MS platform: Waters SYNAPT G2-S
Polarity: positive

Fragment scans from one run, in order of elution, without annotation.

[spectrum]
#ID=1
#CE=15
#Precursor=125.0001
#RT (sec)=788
# ProductMz  rel. int.
124.9980  1.000

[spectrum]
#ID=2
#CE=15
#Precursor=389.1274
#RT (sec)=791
# ProductMz  rel. int.
206.0554  1.000
184.0722  0.057
146.9819  0.837
104.1076  0.363

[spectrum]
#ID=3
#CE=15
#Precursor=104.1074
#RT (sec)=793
# ProductMz  rel. int.
101.0808  1.000
100.0885  0.587
100.0728  0.373
100.0487  0.180

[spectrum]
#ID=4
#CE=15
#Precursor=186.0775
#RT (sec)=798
# ProductMz  rel. int.
167.0687  0.225
160.9430  0.137
131.0063  0.090
130.0831  0.156
127.0045  0.682
126.0031  0.981
125.0012  1.000
124.9961  0.202
110.0751  0.107
100.9891  0.258

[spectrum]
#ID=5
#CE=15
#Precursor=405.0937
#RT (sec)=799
# ProductMz  rel. int.
312.0566  0.182
288.1638  0.249
231.0506  0.171
231.0445  0.181
222.0346  0.392
222.0277  0.462
222.0224  0.259
162.9576  0.326
112.1131  0.171
104.1063  1.000

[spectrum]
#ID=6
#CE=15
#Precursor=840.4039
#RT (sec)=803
# ProductMz  rel. int.
840.4138  0.785
836.2319  0.451
835.3783  0.471
828.7926  0.677
800.0517  0.569
744.1444  0.580
707.3506  0.622
186.0977  0.496
129.1018  1.000
110.0712  0.588

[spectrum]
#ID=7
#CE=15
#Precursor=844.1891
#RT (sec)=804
# ProductMz  rel. int.
841.0956  0.526
821.8539  0.917
815.3973  1.000
807.2711  0.610
778.8683  0.591
756.5411  0.635
726.3335  0.686
129.1027  0.850
129.0664  0.582
110.0717  0.917

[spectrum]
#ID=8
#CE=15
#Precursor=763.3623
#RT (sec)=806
# ProductMz  rel. int.
759.9219  0.511
751.3632  0.737
740.3039  0.536
734.5754  0.701
711.9791  0.680
704.1057  0.619
637.8651  0.670
473.7320  0.696
281.0466  0.507
110.0723  1.000

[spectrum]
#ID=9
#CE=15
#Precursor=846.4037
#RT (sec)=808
# ProductMz  rel. int.
844.8033  0.660
844.5076  0.585
843.0546  0.697
832.6678  0.570
827.5712  0.719
818.2006  0.468
815.9730  0.479
709.1856  0.490
129.1044  0.784
110.0729  1.000

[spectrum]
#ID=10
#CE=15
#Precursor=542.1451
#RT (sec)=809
# ProductMz  rel. int.
542.1452  1.000
540.0664  0.082
422.1056  0.103
321.0538  0.171
293.0833  0.120
239.9613  0.096
207.9383  0.083
149.1816  0.083
141.0591  0.099
140.1398  0.096

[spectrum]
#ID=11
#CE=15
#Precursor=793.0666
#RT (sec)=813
# ProductMz  rel. int.
786.6811  0.734
773.7313  0.467
769.2478  0.448
745.2032  0.563
722.9940  0.411
582.7869  0.482
197.1289  0.783
130.0519  0.569
129.1027  1.000
110.0714  0.982

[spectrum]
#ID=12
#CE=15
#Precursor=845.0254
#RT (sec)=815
# ProductMz  rel. int.
842.7762  0.409
842.0429  0.562
840.6745  0.500
833.9864  0.430
827.1521  0.517
813.4000  0.580
796.5039  0.401
692.3422  0.501
129.1023  1.000
110.0724  0.928
